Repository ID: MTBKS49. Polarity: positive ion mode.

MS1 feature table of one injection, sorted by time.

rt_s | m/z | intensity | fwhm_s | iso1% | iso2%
129 | 186.983 | 1.0e2 | 15 | - | -
129 | 289.023 | 6.6e1 | 3 | - | -
129 | 277.961 | 6.0e1 | 3 | - | -
129 | 331.935 | 5.0e1 | 6 | - | -
129 | 401.930 | 4.6e1 | 4 | - | -
130 | 381.930 | 2.4e2 | 4 | - | -
130 | 382.938 | 1.8e2 | 4 | - | -
130 | 286.935 | 1.3e2 | 6 | - | -
130 | 292.945 | 1.1e2 | 4 | - | -
130 | 247.929 | 1.1e2 | 5 | - | -
130 | 514.047 | 9.7e1 | 5 | 33 | -
130 | 240.468 | 8.4e1 | 3 | - | -
130 | 374.910 | 8.1e1 | 4 | - | -
130 | 169.969 | 7.8e1 | 4 | - | -
130 | 388.932 | 6.8e1 | 3 | - | -
130 | 199.930 | 6.5e1 | 3 | - | -
130 | 511.041 | 6.3e1 | 4 | - | -
130 | 282.940 | 6.2e1 | 5 | - | -
130 | 142.362 | 6.1e1 | 4 | - | -
130 | 421.049 | 6.0e1 | 3 | - | -
130 | 456.958 | 5.3e1 | 4 | - | -
130 | 613.165 | 5.0e1 | 4 | 31 | -
130 | 239.468 | 4.8e1 | 3 | - | -
130 | 241.467 | 4.8e1 | 3 | - | -
130 | 124.984 | 1.6e2 | 5 | - | -
130 | 241.936 | 1.2e2 | 6 | - | -
130 | 240.929 | 9.4e1 | 4 | - | -
130 | 284.961 | 8.2e1 | 5 | - | -
130 | 372.909 | 5.6e1 | 4 | - | -
130 | 142.301 | 5.5e1 | 4 | - | -
130 | 512.038 | 5.3e1 | 3 | - | -
130 | 294.943 | 4.8e1 | 4 | - | -
131 | 419.050 | 1.3e2 | 4 | - | -
131 | 163.993 | 9.2e1 | 5 | - | -
131 | 355.074 | 9.6e1 | 3 | - | -
131 | 321.051 | 6.5e1 | 4 | - | -
131 | 417.044 | 4.7e1 | 5 | - | -
132 | 153.053 | 7.2e1 | 7 | - | -
134 | 323.066 | 2.1e2 | 3 | 26 | -
134 | 140.954 | 6.6e1 | 4 | - | -
134 | 645.137 | 7.3e1 | 6 | - | -
134 | 367.052 | 5.1e1 | 4 | - | -
134 | 181.066 | 5.0e1 | 3 | - | -
135 | 138.981 | 8.4e1 | 17 | - | -
135 | 308.095 | 7.5e1 | 10 | - | -
136 | 186.958 | 7.4e1 | 5 | - | -
136 | 178.128 | 1.3e2 | 4 | 12 | -
137 | 147.940 | 6.6e1 | 16 | - | -
137 | 286.142 | 2.4e2 | 7 | 20 | -
137 | 403.020 | 1.5e2 | 3 | 21 | 51
137 | 342.063 | 6.4e1 | 6 | - | -
138 | 147.069 | 1.4e2 | 4 | - | -
138 | 502.073 | 1.2e2 | 4 | 38 | 55
138 | 647.136 | 5.4e1 | 4 | 47 | -
138 | 139.040 | 4.8e1 | 4 | - | -
138 | 441.064 | 1.5e2 | 4 | - | -
138 | 138.985 | 8.4e1 | 5 | - | -
138 | 168.048 | 8.4e1 | 6 | - | -
138 | 229.999 | 6.7e1 | 4 | - | -
138 | 148.062 | 6.4e1 | 7 | - | -
138 | 245.990 | 6.0e1 | 5 | - | -
138 | 822.105 | 4.6e1 | 2 | - | -
139 | 322.215 | 1.2e2 | 4 | 23 | -
139 | 177.057 | 8.3e1 | 6 | - | -
139 | 671.067 | 4.9e1 | 4 | - | -
140 | 247.990 | 1.9e2 | 8 | - | -
140 | 224.079 | 1.9e2 | 4 | - | -
140 | 386.135 | 1.6e2 | 2 | - | -
140 | 669.069 | 1.4e2 | 5 | - | -
140 | 206.069 | 1.4e2 | 4 | - | -
140 | 129.039 | 1.4e2 | 6 | - | -
140 | 442.056 | 1.2e2 | 6 | 34 | -
140 | 249.986 | 9.9e1 | 7 | - | -
140 | 131.013 | 9.4e1 | 6 | - | -
140 | 280.000 | 9.3e1 | 4 | - | -
140 | 174.023 | 9.2e1 | 5 | - | -
140 | 101.044 | 8.8e1 | 5 | - | -
140 | 180.021 | 8.1e1 | 7 | - | -
140 | 393.044 | 7.3e1 | 5 | - | -
140 | 271.076 | 7.2e1 | 7 | - | -
140 | 526.005 | 6.6e1 | 4 | - | -
140 | 262.993 | 5.6e1 | 3 | - | -
140 | 175.021 | 5.5e1 | 4 | - | -
140 | 290.987 | 5.3e1 | 5 | - | -
140 | 297.090 | 4.8e1 | 6 | - | -
140 | 132.011 | 4.8e1 | 6 | - | -
140 | 174.098 | 1.2e2 | 4 | - | -
140 | 371.131 | 1.2e2 | 4 | - | -
140 | 366.038 | 5.6e1 | 3 | - | -
140 | 184.021 | 4.9e1 | 8 | - | -
140 | 686.073 | 4.8e1 | 3 | - | -
141 | 209.047 | 1.3e2 | 4 | - | -
141 | 147.051 | 1.1e2 | 3 | - | -
141 | 321.096 | 9.8e1 | 3 | - | -
141 | 180.069 | 6.5e1 | 5 | - | -
141 | 165.062 | 4.8e1 | 3 | - | -
142 | 193.004 | 8.4e1 | 3 | - | -
142 | 164.073 | 8.4e1 | 3 | - | -
142 | 138.982 | 7.8e1 | 9 | - | -
142 | 305.125 | 7.3e1 | 3 | - | -
